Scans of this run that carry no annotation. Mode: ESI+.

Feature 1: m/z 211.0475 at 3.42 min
pic 84.921 / 1
pic 86.057 / 15
pic 87.060 / 2
pic 98.017 / 2
pic 110.022 / 2
pic 111.030 / 1
pic 114.039 / 2
pic 115.038 / 1
pic 127.030 / 2
pic 129.041 / 1
pic 133.015 / 2
pic 138.063 / 2
pic 139.061 / 2
pic 140.079 / 2
pic 154.001 / 4
pic 161.935 / 2
pic 165.969 / 1
pic 174.020 / 2
pic 183.027 / 1
pic 183.065 / 10
pic 200.990 / 1
pic 211.047 / 100

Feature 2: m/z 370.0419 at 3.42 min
pic 86.057 / 16
pic 132.041 / 3
pic 159.977 / 10
pic 177.980 / 68
pic 178.985 / 4
pic 183.063 / 15
pic 187.958 / 4
pic 205.962 / 46
pic 206.962 / 4
pic 211.046 / 8
pic 229.049 / 66
pic 230.052 / 11
pic 241.044 / 3
pic 242.031 / 3
pic 273.010 / 100
pic 274.014 / 19
pic 300.994 / 66
pic 301.996 / 16

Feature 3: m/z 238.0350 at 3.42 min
pic 92.991 / 4
pic 96.037 / 4
pic 109.053 / 4
pic 115.002 / 4
pic 117.020 / 5
pic 120.025 / 5
pic 136.022 / 8
pic 136.049 / 14
pic 137.035 / 12
pic 138.039 / 4
pic 148.010 / 6
pic 150.062 / 9
pic 152.994 / 4
pic 153.019 / 4
pic 160.042 / 4
pic 178.042 / 83
pic 179.993 / 5
pic 196.062 / 4
pic 211.059 / 5
pic 221.058 / 8
pic 224.954 / 6
pic 238.032 / 100

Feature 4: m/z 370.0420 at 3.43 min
pic 86.056 / 18
pic 116.020 / 4
pic 131.994 / 4
pic 159.976 / 9
pic 169.984 / 3
pic 177.979 / 47
pic 178.981 / 6
pic 183.066 / 30
pic 184.069 / 3
pic 187.958 / 8
pic 205.962 / 28
pic 211.045 / 10
pic 229.050 / 100
pic 230.048 / 10
pic 242.025 / 5
pic 256.014 / 3
pic 272.968 / 5
pic 273.009 / 91
pic 274.012 / 26
pic 300.994 / 91
pic 301.995 / 13
pic 323.048 / 9

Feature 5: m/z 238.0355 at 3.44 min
pic 119.026 / 4
pic 122.007 / 5
pic 123.037 / 4
pic 125.992 / 6
pic 129.056 / 5
pic 131.973 / 5
pic 136.050 / 4
pic 139.971 / 9
pic 148.008 / 9
pic 150.057 / 6
pic 151.062 / 5
pic 162.995 / 5
pic 172.023 / 5
pic 177.991 / 4
pic 178.041 / 100
pic 178.931 / 4
pic 179.044 / 12
pic 195.967 / 7
pic 197.036 / 4
pic 198.023 / 9
pic 210.913 / 5
pic 238.034 / 76

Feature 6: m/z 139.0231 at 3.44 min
pic 98.029 / 4
pic 109.025 / 14
pic 110.020 / 4
pic 121.017 / 15
pic 121.036 / 4
pic 122.022 / 4
pic 139.023 / 100

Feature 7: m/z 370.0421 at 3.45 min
pic 86.058 / 25
pic 132.039 / 20
pic 159.984 / 20
pic 177.981 / 50
pic 178.981 / 15
pic 181.009 / 15
pic 183.068 / 22
pic 187.962 / 15
pic 192.995 / 10
pic 205.960 / 41
pic 229.051 / 53
pic 230.037 / 13
pic 242.032 / 11
pic 250.996 / 18
pic 273.008 / 91
pic 274.004 / 14
pic 299.043 / 9
pic 300.941 / 9
pic 300.990 / 100
pic 301.980 / 12
pic 302.996 / 15
pic 324.014 / 16

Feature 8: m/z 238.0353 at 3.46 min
pic 89.017 / 3
pic 109.012 / 5
pic 109.045 / 4
pic 119.030 / 10
pic 120.023 / 5
pic 125.021 / 3
pic 143.013 / 4
pic 148.010 / 6
pic 150.034 / 3
pic 150.065 / 6
pic 159.045 / 4
pic 162.019 / 4
pic 177.997 / 4
pic 178.041 / 96
pic 179.006 / 3
pic 179.061 / 5
pic 179.915 / 4
pic 192.980 / 4
pic 197.041 / 4
pic 203.956 / 4
pic 235.012 / 4
pic 238.036 / 100

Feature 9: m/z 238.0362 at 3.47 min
pic 95.018 / 4
pic 109.012 / 8
pic 118.883 / 3
pic 119.031 / 4
pic 121.031 / 3
pic 136.046 / 16
pic 148.010 / 5
pic 149.013 / 7
pic 150.052 / 3
pic 150.064 / 3
pic 151.067 / 3
pic 162.014 / 3
pic 178.042 / 86
pic 179.050 / 10
pic 193.994 / 3
pic 198.127 / 4
pic 203.965 / 5
pic 207.006 / 5
pic 217.003 / 4
pic 223.006 / 3
pic 226.834 / 3
pic 238.039 / 100

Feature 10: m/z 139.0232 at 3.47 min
pic 93.028 / 5
pic 95.005 / 8
pic 96.036 / 8
pic 98.026 / 11
pic 108.016 / 12
pic 109.027 / 42
pic 121.023 / 75
pic 139.022 / 100

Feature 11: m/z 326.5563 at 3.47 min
pic 84.008 / 26
pic 84.989 / 13
pic 86.055 / 36
pic 103.011 / 15
pic 148.987 / 17
pic 160.005 / 22
pic 185.077 / 23
pic 186.082 / 14
pic 193.976 / 15
pic 205.957 / 14
pic 206.995 / 15
pic 213.069 / 19
pic 215.979 / 23
pic 226.012 / 19
pic 227.003 / 14
pic 244.018 / 100
pic 250.004 / 21
pic 254.009 / 19
pic 295.980 / 14
pic 297.998 / 14
pic 310.074 / 39
pic 324.969 / 28

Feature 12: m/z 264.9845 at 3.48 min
pic 119.014 / 7
pic 127.020 / 6
pic 137.991 / 12
pic 140.006 / 7
pic 148.990 / 5
pic 154.992 / 10
pic 155.013 / 9
pic 158.021 / 7
pic 166.013 / 7
pic 187.062 / 7
pic 189.018 / 9
pic 192.989 / 11
pic 200.031 / 18
pic 205.029 / 11
pic 206.981 / 8
pic 208.988 / 12
pic 236.852 / 10
pic 249.017 / 5
pic 250.009 / 12
pic 252.984 / 7
pic 264.982 / 100

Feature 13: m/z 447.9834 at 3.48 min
pic 86.057 / 18
pic 118.011 / 15
pic 130.003 / 14
pic 136.014 / 14
pic 142.002 / 12
pic 143.008 / 13
pic 144.015 / 15
pic 145.993 / 43
pic 146.028 / 18
pic 168.998 / 27
pic 170.018 / 13
pic 183.007 / 13
pic 187.987 / 100
pic 188.987 / 22
pic 245.014 / 14
pic 254.996 / 17
pic 275.032 / 13
pic 316.967 / 15
pic 318.999 / 30
pic 406.849 / 13
pic 420.006 / 15
pic 447.981 / 52

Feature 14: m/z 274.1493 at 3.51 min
pic 84.920 / 2
pic 88.036 / 4
pic 102.007 / 3
pic 104.005 / 9
pic 106.040 / 2
pic 120.009 / 7
pic 121.016 / 2
pic 127.053 / 3
pic 128.007 / 2
pic 132.973 / 6
pic 137.005 / 2
pic 149.990 / 20
pic 161.003 / 3
pic 168.018 / 2
pic 171.996 / 3
pic 211.976 / 2
pic 223.054 / 2
pic 228.033 / 14
pic 246.072 / 2
pic 250.980 / 2
pic 256.149 / 4
pic 274.150 / 100

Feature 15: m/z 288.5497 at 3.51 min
pic 86.061 / 24
pic 98.018 / 23
pic 110.020 / 93
pic 116.016 / 100
pic 134.991 / 24
pic 146.996 / 20
pic 173.015 / 30
pic 174.029 / 31
pic 175.027 / 27
pic 178.054 / 29
pic 198.980 / 19
pic 206.879 / 22
pic 212.052 / 19
pic 223.055 / 95
pic 242.137 / 65
pic 243.992 / 20
pic 248.025 / 26
pic 251.033 / 53
pic 252.029 / 27
pic 271.027 / 22
pic 274.999 / 20
pic 287.002 / 19

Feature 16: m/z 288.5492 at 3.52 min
pic 86.058 / 53
pic 110.021 / 100
pic 111.024 / 28
pic 113.010 / 16
pic 116.017 / 93
pic 129.048 / 15
pic 130.005 / 17
pic 136.013 / 17
pic 157.997 / 18
pic 159.024 / 13
pic 172.005 / 20
pic 178.057 / 20
pic 182.989 / 14
pic 199.016 / 16
pic 200.029 / 18
pic 206.037 / 14
pic 213.071 / 14
pic 223.055 / 39
pic 242.142 / 44
pic 251.037 / 33
pic 270.051 / 16
pic 287.020 / 19

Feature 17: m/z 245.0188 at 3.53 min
pic 94.032 / 13
pic 95.039 / 14
pic 111.974 / 14
pic 118.034 / 46
pic 120.000 / 21
pic 120.026 / 32
pic 124.029 / 12
pic 132.042 / 19
pic 133.015 / 13
pic 134.935 / 13
pic 145.012 / 32
pic 146.016 / 12
pic 153.001 / 19
pic 154.005 / 15
pic 159.022 / 29
pic 197.013 / 13
pic 201.049 / 32
pic 212.921 / 14
pic 216.951 / 15
pic 217.011 / 13
pic 224.022 / 23
pic 245.019 / 100

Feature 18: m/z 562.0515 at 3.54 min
pic 101.026 / 26
pic 118.034 / 59
pic 120.026 / 44
pic 125.997 / 21
pic 171.073 / 51
pic 199.017 / 72
pic 199.058 / 30
pic 217.036 / 26
pic 227.000 / 81
pic 229.016 / 33
pic 229.052 / 33
pic 245.013 / 37
pic 292.033 / 50
pic 295.036 / 35
pic 344.025 / 100
pic 345.032 / 29
pic 358.050 / 32
pic 405.032 / 37
pic 427.079 / 22
pic 455.067 / 23
pic 486.049 / 57
pic 500.018 / 29

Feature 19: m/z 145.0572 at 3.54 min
pic 75.010 / 7
pic 84.922 / 17
pic 84.997 / 7
pic 86.020 / 17
pic 89.019 / 70
pic 97.020 / 8
pic 103.029 / 58
pic 117.037 / 7
pic 118.009 / 7
pic 118.031 / 8
pic 121.906 / 5
pic 122.965 / 8
pic 126.983 / 8
pic 145.058 / 100

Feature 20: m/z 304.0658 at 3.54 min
pic 109.027 / 5
pic 122.040 / 5
pic 135.999 / 4
pic 147.983 / 5
pic 153.074 / 4
pic 165.012 / 6
pic 176.001 / 10
pic 189.872 / 4
pic 203.990 / 7
pic 204.993 / 6
pic 208.052 / 12
pic 217.999 / 5
pic 231.989 / 5
pic 234.062 / 3
pic 241.986 / 3
pic 245.002 / 6
pic 248.015 / 4
pic 248.101 / 5
pic 249.034 / 4
pic 261.019 / 5
pic 279.006 / 4
pic 304.065 / 100

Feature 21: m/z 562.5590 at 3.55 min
pic 86.057 / 45
pic 98.017 / 25
pic 118.033 / 45
pic 120.026 / 53
pic 171.071 / 46
pic 199.014 / 34
pic 199.054 / 33
pic 217.034 / 73
pic 226.997 / 41
pic 229.011 / 24
pic 229.052 / 55
pic 233.059 / 26
pic 245.016 / 56
pic 295.037 / 44
pic 306.082 / 27
pic 342.026 / 28
pic 344.034 / 100
pic 392.030 / 25
pic 405.037 / 45
pic 455.058 / 28
pic 486.051 / 29
pic 560.105 / 30

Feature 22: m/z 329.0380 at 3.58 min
pic 93.985 / 11
pic 147.973 / 4
pic 148.009 / 98
pic 149.011 / 6
pic 208.003 / 77
pic 209.004 / 8
pic 244.021 / 3
pic 329.038 / 100

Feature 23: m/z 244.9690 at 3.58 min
pic 86.015 / 5
pic 97.973 / 3
pic 111.027 / 6
pic 119.037 / 7
pic 120.026 / 20
pic 122.840 / 6
pic 124.026 / 7
pic 143.007 / 3
pic 144.932 / 4
pic 152.099 / 5
pic 172.041 / 9
pic 184.013 / 4
pic 192.941 / 8
pic 197.044 / 6
pic 201.059 / 4
pic 202.061 / 6
pic 202.118 / 5
pic 204.020 / 6
pic 211.046 / 7
pic 224.990 / 4
pic 236.991 / 7
pic 244.968 / 100

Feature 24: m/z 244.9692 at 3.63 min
pic 86.059 / 1
pic 93.948 / 1
pic 98.015 / 1
pic 103.006 / 1
pic 110.997 / 2
pic 120.027 / 7
pic 124.032 / 2
pic 128.006 / 1
pic 131.004 / 1
pic 139.943 / 2
pic 154.008 / 1
pic 161.021 / 1
pic 169.061 / 1
pic 176.963 / 1
pic 185.040 / 1
pic 217.041 / 1
pic 224.014 / 2
pic 224.944 / 2
pic 228.881 / 1
pic 232.889 / 1
pic 233.010 / 1
pic 244.968 / 100

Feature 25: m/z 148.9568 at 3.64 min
pic 96.962 / 1
pic 98.959 / 1
pic 98.993 / 1
pic 108.966 / 1
pic 120.978 / 11
pic 121.015 / 2
pic 124.901 / 1
pic 129.897 / 2
pic 135.017 / 1
pic 146.011 / 1
pic 148.957 / 100

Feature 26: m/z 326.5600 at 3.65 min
pic 86.058 / 32
pic 115.037 / 16
pic 118.039 / 16
pic 132.048 / 24
pic 137.993 / 20
pic 147.012 / 18
pic 148.960 / 16
pic 169.985 / 19
pic 182.984 / 17
pic 185.082 / 49
pic 191.062 / 35
pic 197.041 / 15
pic 201.031 / 15
pic 208.004 / 19
pic 211.049 / 23
pic 213.070 / 42
pic 244.019 / 100
pic 245.020 / 21
pic 250.965 / 18
pic 254.018 / 17
pic 302.987 / 17
pic 320.938 / 16

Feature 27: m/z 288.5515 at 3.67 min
pic 86.060 / 18
pic 108.021 / 8
pic 110.022 / 100
pic 111.015 / 8
pic 116.019 / 46
pic 129.044 / 8
pic 173.985 / 11
pic 178.054 / 14
pic 186.974 / 9
pic 197.003 / 9
pic 198.996 / 8
pic 202.976 / 9
pic 219.963 / 8
pic 220.799 / 9
pic 223.060 / 26
pic 238.020 / 9
pic 240.024 / 12
pic 242.042 / 22
pic 251.036 / 19
pic 277.902 / 8
pic 285.209 / 8
pic 287.004 / 27

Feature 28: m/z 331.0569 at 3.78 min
pic 98.940 / 100
pic 120.005 / 11
pic 122.037 / 11
pic 129.993 / 19
pic 142.919 / 12
pic 144.017 / 19
pic 145.993 / 18
pic 146.988 / 10
pic 159.025 / 27
pic 159.101 / 18
pic 171.011 / 10
pic 185.023 / 18
pic 187.988 / 56
pic 200.119 / 12
pic 204.034 / 12
pic 205.009 / 74
pic 206.000 / 15
pic 213.904 / 12
pic 220.038 / 79
pic 252.888 / 15
pic 267.978 / 17
pic 300.018 / 12

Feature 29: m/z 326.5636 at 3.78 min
pic 86.059 / 17
pic 98.941 / 100
pic 115.034 / 12
pic 115.056 / 10
pic 116.948 / 7
pic 134.016 / 8
pic 147.015 / 16
pic 164.036 / 9
pic 169.059 / 18
pic 174.916 / 16
pic 212.973 / 8
pic 213.061 / 10
pic 214.071 / 10
pic 240.841 / 10
pic 244.025 / 45
pic 250.887 / 14
pic 282.060 / 8
pic 290.910 / 7
pic 304.886 / 8
pic 306.943 / 8
pic 310.057 / 10
pic 310.089 / 9

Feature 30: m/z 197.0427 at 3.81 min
pic 83.047 / 3
pic 86.058 / 4
pic 92.017 / 4
pic 95.043 / 3
pic 98.015 / 3
pic 102.902 / 4
pic 103.909 / 3
pic 112.942 / 3
pic 124.056 / 5
pic 133.838 / 2
pic 135.062 / 4
pic 145.053 / 3
pic 153.001 / 3
pic 154.004 / 5
pic 156.026 / 3
pic 162.952 / 3
pic 169.061 / 18
pic 169.085 / 11
pic 170.086 / 3
pic 179.039 / 3
pic 180.001 / 3
pic 197.042 / 100

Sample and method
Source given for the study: Escherichia coli
MS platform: maXis 4G
Preparation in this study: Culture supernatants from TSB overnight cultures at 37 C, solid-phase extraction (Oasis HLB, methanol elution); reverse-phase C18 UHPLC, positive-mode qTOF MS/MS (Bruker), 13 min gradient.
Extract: solid-phase extraction, methanol eluate
Material: culture supernatant
Medium: tryptic soy broth
Data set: AMG Bloom Attack
Keywords: bacteria, cultures, bloom
